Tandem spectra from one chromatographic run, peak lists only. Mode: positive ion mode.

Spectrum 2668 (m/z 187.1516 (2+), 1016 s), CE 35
m/z (Th):
58.185 59.179 60.280 157.592 201.206 216.268 218.252 244.210 286.185 287.268 300.165 314.273 315.201 316.233
Abundance:
0.18 0.18 0.14 0.10 0.03 0.13 0.04 0.07 1.00 0.20 0.08 0.47 0.12 0.04

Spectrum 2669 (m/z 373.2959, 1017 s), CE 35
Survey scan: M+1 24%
m/z (Th):
244.256 245.155 286.285 287.309 314.200 315.213
Abundance:
0.60 0.14 0.11 0.03 1.00 0.29

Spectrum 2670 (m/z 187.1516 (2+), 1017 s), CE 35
m/z (Th):
58.168 59.198 60.187 157.944 216.154 217.214 286.209 287.226 288.236 300.231 301.254 314.238 315.247 316.245
Abundance:
0.25 0.27 0.20 0.16 0.14 0.11 0.74 1.00 0.11 0.06 0.07 0.25 0.42 0.13

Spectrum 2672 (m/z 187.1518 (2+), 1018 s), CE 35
m/z (Th):
58.147 59.149 60.206 120.093 157.670 216.197 218.101 244.216 286.189 287.302 300.205 314.260 315.265 316.268
Abundance:
0.18 0.18 0.16 0.04 0.07 0.13 0.04 0.04 1.00 0.20 0.07 0.43 0.08 0.04

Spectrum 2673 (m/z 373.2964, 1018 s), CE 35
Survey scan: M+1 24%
m/z (Th):
244.167 286.325 314.204
Abundance:
0.57 0.11 1.00

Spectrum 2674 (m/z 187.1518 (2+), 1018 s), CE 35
m/z (Th):
58.120 59.193 60.196 157.905 201.254 216.179 218.303 244.302 286.150 287.333 300.285 314.265 315.255 316.346
Abundance:
0.22 0.20 0.15 0.09 0.05 0.16 0.03 0.04 1.00 0.24 0.09 0.38 0.16 0.03

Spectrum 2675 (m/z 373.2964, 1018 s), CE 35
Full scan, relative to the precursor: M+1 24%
m/z (Th):
244.198 245.216 286.295 314.217 315.246
Abundance:
0.59 0.08 0.12 1.00 0.17

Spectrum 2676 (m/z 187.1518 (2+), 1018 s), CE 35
m/z (Th):
58.157 59.207 60.200 157.855 216.170 217.162 244.128 286.214 287.201 288.286 300.226 314.180 315.228 316.243
Abundance:
0.21 0.24 0.16 0.12 0.14 0.06 0.05 1.00 0.48 0.05 0.08 0.38 0.25 0.08

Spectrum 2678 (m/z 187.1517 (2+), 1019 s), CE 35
m/z (Th):
58.132 59.181 60.289 157.675 158.464 201.099 216.167 218.180 244.182 286.222 287.272 300.311 314.229 315.321
Abundance:
0.22 0.22 0.13 0.05 0.04 0.03 0.17 0.04 0.06 1.00 0.18 0.04 0.36 0.10

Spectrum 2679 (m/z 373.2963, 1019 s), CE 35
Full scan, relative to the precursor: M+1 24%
m/z (Th):
244.182 286.261 314.205
Abundance:
0.58 0.12 1.00

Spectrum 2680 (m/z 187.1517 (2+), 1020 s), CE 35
m/z (Th):
58.126 59.262 60.232 157.746 216.157 217.186 218.279 244.274 286.242 287.245 300.203 314.228 315.217 316.301
Abundance:
0.18 0.20 0.14 0.08 0.13 0.04 0.05 0.04 1.00 0.20 0.07 0.38 0.17 0.08

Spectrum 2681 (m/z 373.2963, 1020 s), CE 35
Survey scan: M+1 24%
m/z (Th):
244.245 245.310 286.287 314.281 315.343
Abundance:
0.47 0.02 0.09 1.00 0.04

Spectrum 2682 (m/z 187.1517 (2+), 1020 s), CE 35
m/z (Th):
58.190 59.187 60.185 157.907 216.197 217.216 244.151 286.244 287.208 288.223 300.291 314.287 315.291 316.224
Abundance:
0.22 0.20 0.16 0.13 0.16 0.04 0.04 1.00 0.44 0.06 0.08 0.40 0.23 0.08

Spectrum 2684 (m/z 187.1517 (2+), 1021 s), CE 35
m/z (Th):
58.181 59.220 60.197 157.771 201.494 202.297 216.291 244.231 286.258 287.229 300.371 314.274 315.353 316.418
Abundance:
0.20 0.24 0.17 0.13 0.04 0.05 0.12 0.04 1.00 0.21 0.08 0.44 0.13 0.05

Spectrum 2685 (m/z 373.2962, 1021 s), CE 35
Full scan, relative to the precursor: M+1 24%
m/z (Th):
244.191 286.326 314.198
Abundance:
0.59 0.11 1.00

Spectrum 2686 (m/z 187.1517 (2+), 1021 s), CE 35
m/z (Th):
58.176 59.156 60.167 157.771 201.166 216.166 218.244 244.123 286.218 287.255 300.208 314.234 315.219 316.294
Abundance:
0.16 0.18 0.13 0.12 0.04 0.12 0.03 0.04 1.00 0.16 0.07 0.35 0.12 0.05

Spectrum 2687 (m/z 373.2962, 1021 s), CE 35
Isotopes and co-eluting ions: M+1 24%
m/z (Th):
244.235 245.185 286.259 287.338 314.243 315.232
Abundance:
0.59 0.08 0.11 0.02 1.00 0.19

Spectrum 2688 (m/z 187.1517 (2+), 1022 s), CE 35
m/z (Th):
58.195 59.177 60.139 157.857 216.151 217.186 244.195 286.215 287.209 288.218 300.297 314.244 315.225 316.293
Abundance:
0.22 0.22 0.19 0.15 0.15 0.06 0.04 1.00 0.53 0.05 0.08 0.41 0.26 0.08

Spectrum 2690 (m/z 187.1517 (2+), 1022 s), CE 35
m/z (Th):
58.176 59.205 60.194 146.010 157.697 201.273 216.169 244.287 286.224 287.231 300.204 314.229 315.248 316.289
Abundance:
0.16 0.18 0.15 0.04 0.11 0.03 0.13 0.03 1.00 0.22 0.07 0.36 0.14 0.05

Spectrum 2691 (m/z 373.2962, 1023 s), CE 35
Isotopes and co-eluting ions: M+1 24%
m/z (Th):
244.184 286.269 314.203
Abundance:
0.56 0.11 1.00

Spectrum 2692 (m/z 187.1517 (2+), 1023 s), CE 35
m/z (Th):
58.145 59.195 60.196 157.648 216.204 218.177 244.315 272.229 286.221 287.187 300.284 314.311 315.357 316.385
Abundance:
0.19 0.22 0.12 0.09 0.14 0.03 0.03 0.04 1.00 0.23 0.08 0.40 0.10 0.04

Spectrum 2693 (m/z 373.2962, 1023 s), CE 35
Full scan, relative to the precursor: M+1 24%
m/z (Th):
244.234 245.194 286.254 314.236 315.194
Abundance:
0.58 0.08 0.11 1.00 0.18

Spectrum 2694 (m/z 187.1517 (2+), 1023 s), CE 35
m/z (Th):
58.158 59.212 60.230 157.965 216.243 217.116 286.223 287.223 288.222 300.243 301.253 314.218 315.248 316.285
Abundance:
0.25 0.31 0.22 0.15 0.15 0.10 1.00 0.89 0.08 0.08 0.08 0.34 0.48 0.13

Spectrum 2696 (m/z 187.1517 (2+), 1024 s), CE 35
m/z (Th):
58.156 59.163 60.222 146.018 157.630 216.126 272.223 273.230 286.190 287.206 300.249 314.237 315.212 316.380
Abundance:
0.20 0.22 0.13 0.06 0.09 0.15 0.24 0.05 1.00 0.20 0.09 0.38 0.13 0.06

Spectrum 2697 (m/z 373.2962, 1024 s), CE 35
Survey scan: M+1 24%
m/z (Th):
244.173 286.290 314.222
Abundance:
0.48 0.11 1.00

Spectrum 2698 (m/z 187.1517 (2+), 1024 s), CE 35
m/z (Th):
58.177 59.162 60.196 157.663 216.174 244.255 272.197 273.154 286.228 287.184 300.272 314.301 315.244 316.303
Abundance:
0.25 0.26 0.17 0.09 0.14 0.06 0.41 0.08 1.00 0.17 0.09 0.38 0.14 0.05

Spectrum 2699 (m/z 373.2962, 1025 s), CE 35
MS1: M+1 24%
m/z (Th):
244.246 245.236 286.251 287.258 314.275 315.270
Abundance:
0.44 0.07 0.09 0.02 1.00 0.20

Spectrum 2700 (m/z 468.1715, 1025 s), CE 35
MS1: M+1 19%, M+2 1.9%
m/z (Th):
184.157 202.206 220.146 449.990
Abundance:
0.03 0.07 1.00 0.05

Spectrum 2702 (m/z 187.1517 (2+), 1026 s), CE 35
m/z (Th):
58.152 59.158 60.148 145.919 157.854 216.143 272.237 273.256 286.278 287.293 300.276 314.252 315.281 316.287
Abundance:
0.19 0.20 0.07 0.03 0.07 0.11 1.00 0.17 0.43 0.09 0.03 0.17 0.05 0.04

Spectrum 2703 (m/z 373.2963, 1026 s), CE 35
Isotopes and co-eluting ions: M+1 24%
m/z (Th):
244.186 286.294 314.216
Abundance:
0.18 0.06 1.00

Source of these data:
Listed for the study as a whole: Physcomitrium patens, blank sample
Mass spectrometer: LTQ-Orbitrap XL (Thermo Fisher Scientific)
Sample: strain: Gransden; tissue: gametophore; treatment: control; organism: Physcomitrium patens
Dataset: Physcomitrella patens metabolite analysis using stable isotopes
